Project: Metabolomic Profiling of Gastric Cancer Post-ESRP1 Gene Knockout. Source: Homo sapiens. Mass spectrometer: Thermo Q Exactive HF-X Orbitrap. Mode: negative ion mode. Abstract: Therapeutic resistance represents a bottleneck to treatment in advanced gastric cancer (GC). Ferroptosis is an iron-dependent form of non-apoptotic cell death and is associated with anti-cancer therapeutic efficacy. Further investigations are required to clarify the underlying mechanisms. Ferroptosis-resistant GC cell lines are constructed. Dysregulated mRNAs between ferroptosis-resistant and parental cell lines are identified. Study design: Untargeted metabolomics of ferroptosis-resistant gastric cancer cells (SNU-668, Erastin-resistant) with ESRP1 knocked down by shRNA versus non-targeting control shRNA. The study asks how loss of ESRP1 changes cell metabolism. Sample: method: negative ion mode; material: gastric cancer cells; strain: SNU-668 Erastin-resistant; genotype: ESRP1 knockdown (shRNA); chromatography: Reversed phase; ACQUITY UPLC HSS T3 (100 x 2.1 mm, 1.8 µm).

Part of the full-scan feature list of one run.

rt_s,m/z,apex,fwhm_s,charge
216,112.9846,3.6e6,3,-
216,380.1460,3.0e5,5,-
216,174.9554,1.0e6,81,-
216,96.9590,2.4e6,2,-
216,102.9557,1.9e6,4,-
216,431.2139,3.7e5,3,-
216,80.9738,2.2e6,2,-
217,92.9269,2.8e6,5,-
217,96.9590,2.5e6,1,-
217,108.9009,5.0e5,8,-
218,618.2077,1.3e6,3,1
218,120.9538,1.1e6,16,-
218,235.9257,3.4e5,53,-
218,96.9590,2.5e6,2,-
218,102.9557,1.8e6,2,-
218,197.8588,2.8e5,12,-
219,96.9590,2.2e6,1,-
219,96.9685,1.4e6,18,-
219,503.1811,2.8e5,3,-
220,422.1562,3.4e5,2,-
220,221.8421,3.2e5,28,-
220,80.9738,2.2e6,3,-
220,89.0076,3.7e5,3,-
220,252.0876,1.0e6,3,-
220,260.1040,5.3e5,3,-
220,293.1143,3.4e5,3,-
220,159.9812,3.1e5,28,-
221,680.3141,2.8e5,1,-
221,243.1712,4.5e5,3,-
221,401.2037,3.8e5,4,-
221,170.0815,3.6e5,4,-
222,356.1824,6.0e5,3,1
222,102.9557,2.0e6,3,-
222,89.0389,3.6e5,3,-
222,197.8600,2.8e5,3,-
223,114.9876,4.2e5,22,-
223,89.0077,3.3e5,4,-
223,197.7568,3.1e5,1,-
224,215.8680,2.0e6,120,-
224,120.9538,1.2e6,5,-
224,393.1777,3.2e5,3,-
224,92.9269,2.8e6,4,-
224,80.9738,2.4e6,4,-
224,342.1667,3.1e5,9,-
224,358.1982,3.7e5,3,-
225,197.7564,3.1e5,5,-
225,108.9009,6.4e5,4,-
225,286.1771,3.1e5,3,-
226,110.9250,1.3e6,9,-
226,810.8215,4.8e5,2,2
226,293.1506,2.8e5,4,-
226,102.9558,2.0e6,4,-
226,96.9590,2.4e6,7,-
226,89.0388,3.4e5,4,-
226,745.3366,3.2e5,3,1
227,197.8588,3.4e5,4,-
227,112.9846,3.7e6,4,-
227,102.9557,2.0e6,1,-
227,82.9708,9.9e5,46,-
228,96.9590,2.4e6,2,-
228,164.8386,3.1e5,4,-
228,263.1406,3.9e5,3,-
228,189.8700,5.6e5,77,-
228,318.1092,1.9e6,3,1
228,130.9827,1.4e6,15,-
228,120.9538,1.3e6,9,-
228,190.9278,4.0e5,43,-
228,300.0988,3.8e5,3,-
229,197.7566,3.2e5,4,-
229,111.0189,1.4e6,14,-
229,102.9557,2.1e6,2,-
229,130.0864,1.9e6,66,-
229,178.9770,1.1e6,137,-
230,92.9269,3.3e6,10,-
230,102.9558,2.0e6,4,-
230,388.2005,4.1e5,7,1
230,80.9738,2.7e6,8,-
230,110.9250,1.5e6,5,-
230,197.9018,4.4e5,59,-
231,89.0389,3.3e5,4,-
231,96.9590,2.3e6,3,-
231,197.8591,3.2e5,4,-
231,188.0922,1.1e6,3,1
231,484.2404,5.0e5,3,1
232,108.9009,6.3e5,6,-
232,89.0076,3.2e5,2,-
232,90.9863,7.4e5,2,-
232,197.7563,3.4e5,5,-
232,195.7601,2.8e5,5,-
232,187.8729,8.4e5,102,-
233,131.0704,7.1e5,4,-
233,344.1823,6.6e5,2,1
233,89.0389,3.0e5,3,-
234,530.2458,3.3e6,3,1
234,110.9250,1.6e6,5,-
234,82.9708,1.2e6,10,-
234,223.8483,8.1e5,98,-
234,444.2458,6.6e5,3,1
235,80.9738,2.6e6,3,-
235,101.0233,5.0e5,192,-
235,358.1980,8.7e5,3,-
235,164.8386,3.7e5,10,-
235,331.0861,3.0e5,3,-
235,112.9848,3.2e6,1,-
236,80.9738,2.6e6,2,-
236,102.9557,2.1e6,4,-
236,164.9265,8.1e5,117,-
236,110.9250,1.8e6,4,-
237,92.9269,3.2e6,7,-
237,159.0655,2.4e6,3,1
237,659.2521,4.9e5,3,1
238,102.9557,2.0e6,1,-
238,112.9846,3.6e6,3,1
238,111.0189,1.5e6,16,-
238,743.4048,5.9e5,3,1
238,197.8580,3.3e5,4,-
238,243.1712,1.4e6,3,1
238,344.1823,5.1e5,3,-
238,285.9892,5.4e5,4,-
239,250.0250,4.6e5,3,-
239,306.0469,3.7e5,4,-
239,259.1299,8.8e5,3,1
239,74.0236,5.0e5,4,-
239,287.9864,4.2e5,4,-
239,228.0430,5.4e5,4,-
240,80.9738,2.7e6,5,-
240,296.0180,5.5e5,4,-
240,82.9708,1.1e6,2,-
240,121.0285,5.3e5,79,-
240,110.9250,1.7e6,3,-
241,128.8915,2.5e6,2,-
241,286.1771,3.1e5,5,-
241,197.7565,3.3e5,7,-
241,108.9009,6.8e5,14,-
242,221.8513,7.6e5,111,-
242,164.8385,3.5e5,3,-
242,96.9590,2.1e6,2,-
242,241.1191,5.0e5,3,-
243,394.1613,2.8e6,3,1
244,92.9269,3.3e6,4,-
244,80.9738,2.7e6,5,-
244,96.9685,1.3e6,9,-
244,96.9590,2.2e6,4,-
244,197.7540,3.1e5,1,-
245,344.1823,2.3e6,3,1
245,110.9250,1.8e6,3,-
245,259.1298,1.0e6,3,1
246,338.2448,9.0e5,6,1
247,94.9240,2.6e6,53,-
247,401.2399,2.4e6,6,1
248,92.9269,3.6e6,3,-
248,110.9250,1.9e6,3,-
248,102.9557,2.1e6,6,-
248,166.9235,3.2e5,66,-
248,89.0385,3.1e5,6,-
249,320.1613,5.8e5,3,-
249,80.9738,2.8e6,2,-
250,243.1711,5.4e5,3,1
250,197.8578,3.7e5,6,-
250,195.8604,2.8e5,12,-
250,110.9250,2.0e6,3,-
250,197.7564,3.4e5,7,-
251,90.9869,7.0e5,1,-
251,159.9811,3.3e5,13,-
251,80.9737,3.1e6,1,-
251,91.0189,8.2e5,1,-
252,128.8914,3.1e6,1,-
252,289.1014,8.2e5,3,1
252,333.0911,4.7e5,3,-
252,92.9269,3.5e6,1,-
252,96.9590,2.1e6,14,-
252,90.9862,7.3e5,2,-
252,149.9524,2.8e5,39,-
253,80.9738,3.0e6,1,-
253,92.9269,3.4e6,1,-
253,96.9685,1.1e6,73,-
254,82.9708,1.3e6,19,-
255,80.9738,3.0e6,3,-
255,110.9250,2.0e6,4,-
255,241.1191,1.5e6,4,-
255,89.0389,3.0e5,5,-
255,358.1981,3.8e5,2,-
255,197.8591,3.3e5,5,-
255,203.7986,3.7e5,50,-
256,293.1142,1.2e6,3,1
256,203.8438,7.8e5,127,-
256,181.8380,3.8e5,75,-
256,989.3609,3.2e5,3,2
256,150.9531,2.8e5,4,-
257,111.0189,1.5e6,14,-
257,89.0077,3.2e5,4,-
258,330.1668,3.7e5,3,-
258,130.9826,1.7e6,39,-
258,226.9656,9.5e5,146,-
258,108.9009,9.0e5,14,-
259,164.8386,4.2e5,3,-
259,206.9721,3.7e5,107,-
259,92.9269,3.6e6,1,-
259,110.9250,2.2e6,2,-
260,94.9240,2.8e6,8,-
260,120.9538,1.7e6,32,-
260,267.0734,1.5e6,79,1
260,660.3095,4.4e5,2,2
260,751.8148,3.5e5,3,2
260,501.2842,3.8e5,3,1
261,751.3133,5.0e5,3,1
261,80.9738,3.3e6,7,-
261,415.2190,3.1e5,3,-
261,606.7454,3.0e5,1,-
261,601.2833,4.3e5,3,1
262,164.8386,4.7e5,3,-
262,177.8440,8.9e5,136,-
263,197.8586,3.5e5,6,-
263,321.0945,3.2e5,3,-
264,217.1077,5.1e5,3,-
264,277.1555,4.4e5,3,-
264,112.9846,3.6e6,3,-
264,110.9250,2.3e6,4,-
264,89.0384,3.0e5,11,-
265,111.0189,1.4e6,7,1
265,203.1284,3.7e5,3,-
266,120.9538,1.8e6,13,-
266,217.8651,1.3e6,112,-
266,378.1666,4.0e5,3,-
266,131.0704,5.8e5,4,-
267,110.9250,2.6e6,2,-
267,108.9009,8.4e5,7,-
267,203.0920,2.9e5,3,-
267,195.7587,2.8e5,2,-
267,94.9240,3.2e6,9,-
268,104.9588,5.1e5,42,-
268,112.9846,3.7e6,4,-
269,195.7608,2.8e5,5,-
269,179.8411,9.3e5,133,-
269,127.8693,3.4e5,74,-
269,91.0063,3.3e5,3,-
269,80.9738,3.3e6,7,-
270,104.9528,8.9e5,38,-
270,119.9460,1.4e6,57,-
270,130.9826,1.4e6,2,-
270,372.2135,8.6e5,3,1
270,111.0189,1.4e6,2,-
270,197.0974,6.0e5,4,-
271,110.9249,2.5e6,2,-
271,125.8721,5.7e5,131,-
271,417.1775,3.5e5,3,-
271,80.9738,3.2e6,2,-
271,275.1037,5.2e5,4,-
272,201.1126,4.3e5,3,-
272,116.9275,3.1e6,25,-
272,209.8333,2.9e6,131,-
272,111.0189,1.4e6,1,-
272,150.9818,2.9e5,3,-
273,90.9863,7.9e5,1,-
273,195.7597,2.8e5,11,-
274,227.0379,6.1e5,5,-
275,186.1128,3.7e6,3,1
275,255.8219,2.8e6,139,-
275,110.9249,2.5e6,4,-
275,96.9590,1.7e6,11,-
275,300.1926,5.1e5,3,-
275,80.9738,3.5e6,4,-
275,134.8936,2.2e6,5,-
276,90.9869,7.8e5,3,-
276,89.0385,3.1e5,13,-
277,108.9009,9.9e5,13,-
277,94.9239,3.1e6,3,-
277,110.9249,2.6e6,4,-
277,277.1554,6.5e5,4,-
277,163.8458,4.0e5,118,-
277,132.9802,3.1e5,18,-
277,358.1979,6.5e5,3,-
277,287.1432,5.7e5,3,-
277,209.0450,4.5e5,6,-
278,451.3283,9.0e5,3,1
278,514.3234,3.3e6,3,1
279,130.9826,1.6e6,8,-
279,111.0189,1.6e6,8,-
280,130.0863,2.0e6,36,-
280,130.9826,1.6e6,5,-
280,165.0548,2.6e6,4,1
280,110.9249,2.8e6,5,-
280,171.1018,4.2e5,4,-
281,102.9557,2.5e6,35,-
281,215.0920,4.0e5,3,-
281,184.0972,3.3e5,4,-
281,94.9240,3.1e6,2,-
281,91.0190,8.0e5,2,-
281,89.0394,3.1e5,5,-
281,91.0062,3.2e5,2,-
282,211.1131,1.3e6,3,1
282,91.0179,6.8e5,9,-
282,570.7984,4.4e5,3,2
282,94.9240,3.2e6,3,-
282,108.9008,9.3e5,3,-
283,163.8965,6.7e5,120,-
283,130.0863,1.9e6,4,-
284,94.9240,2.8e6,1,-
284,112.9845,3.4e6,1,-
284,967.8836,4.6e5,7,2
284,358.1979,2.5e6,3,1
285,257.8190,2.7e6,139,-
285,197.8607,3.4e5,3,-
285,372.2133,3.2e5,3,-
286,259.8160,1.0e6,140,-
286,139.0061,3.9e5,16,-
286,110.9249,2.8e6,3,-
286,120.9538,2.0e6,20,-
287,130.9826,1.6e6,3,-
287,139.0061,3.6e5,18,-
287,731.3459,3.0e5,3,-
287,112.9845,3.6e6,3,-
287,111.0189,1.5e6,10,-
287,130.0863,1.9e6,6,-
288,197.7551,3.7e5,34,-
288,818.3243,5.0e5,3,1
289,112.9845,3.5e6,2,-
289,102.9557,2.7e6,13,-
290,184.0972,1.0e6,4,1
290,112.9846,3.4e6,5,-
291,110.9249,2.9e6,1,-
291,91.0062,3.0e5,2,-
291,90.9869,8.1e5,6,-
291,197.7580,3.4e5,7,-
292,110.9249,3.1e6,3,-
292,296.0309,2.9e5,3,-
293,116.9275,2.7e6,3,-
293,159.9811,3.2e5,13,-
293,89.0075,3.0e5,36,-
293,150.9531,2.9e5,8,-
294,231.0276,2.8e5,3,-
294,173.0811,2.4e6,3,1
294,130.9826,1.4e6,5,-
294,218.0817,7.7e5,3,1
294,110.9249,3.0e6,2,-
295,204.0660,4.1e5,3,-
295,102.9876,3.6e5,69,-
296,91.0070,2.9e5,3,-
296,130.9826,1.7e6,5,-
296,358.1980,9.7e5,3,-
296,131.8890,9.2e5,40,-
296,114.9876,5.5e5,127,-
297,108.9009,1.2e6,20,-
297,150.9818,2.8e5,15,-
297,154.8976,5.4e5,128,-
298,137.9440,5.1e5,43,-
298,160.8045,2.8e5,11,-
298,102.9557,2.7e6,4,-
299,114.9193,5.5e5,50,-
300,82.9708,1.9e6,47,-
300,96.9590,1.7e6,60,-
300,641.8210,2.9e5,1,-
300,110.9250,3.3e6,2,-
300,111.0189,1.6e6,19,-
300,197.8603,3.2e5,14,-
300,116.9275,2.7e6,11,-
300,134.8937,2.6e6,24,-
301,693.7715,3.8e5,2,2
301,120.9538,1.8e6,4,-
301,197.8583,3.3e5,47,-
301,600.3887,4.8e5,2,-
302,110.9250,3.1e6,3,-
302,464.2063,4.6e5,3,-
302,236.0925,3.5e6,3,1
303,112.9845,3.4e6,2,-
303,102.9557,2.5e6,2,-
303,159.9811,3.1e5,10,-
304,108.9008,1.2e6,1,-
304,392.1822,6.1e5,3,-
305,130.9826,1.4e6,10,-
305,110.9249,3.4e6,3,-
305,130.0863,1.9e6,11,1
306,112.9846,3.5e6,5,-
306,139.0060,4.8e5,3,-
306,134.8936,2.5e6,3,-
307,82.9708,1.7e6,1,-
308,307.1120,1.7e6,9,1
308,137.9440,5.5e5,9,-
308,112.9846,3.6e6,9,-
308,130.0863,1.9e6,17,-
309,247.0821,5.2e5,3,-
309,275.1036,4.7e5,3,-
309,94.9560,2.8e5,3,-
310,464.2062,4.6e5,3,-
310,116.9275,2.4e6,17,-
310,144.0446,4.8e5,3,-
310,229.1342,4.6e5,7,-
311,110.9250,3.7e6,4,-
311,392.1822,3.8e5,3,-
312,103.0390,3.4e5,52,-
312,91.0179,7.5e5,4,-
313,838.4310,2.9e5,3,1
313,134.8937,2.8e6,8,-
313,557.3294,1.8e6,3,1
313,159.9812,2.9e5,5,-
313,102.9557,2.8e6,15,-
314,110.9250,3.7e6,2,-
315,144.8688,3.0e5,27,-
315,120.9538,2.0e6,21,-
315,112.9845,3.5e6,2,-
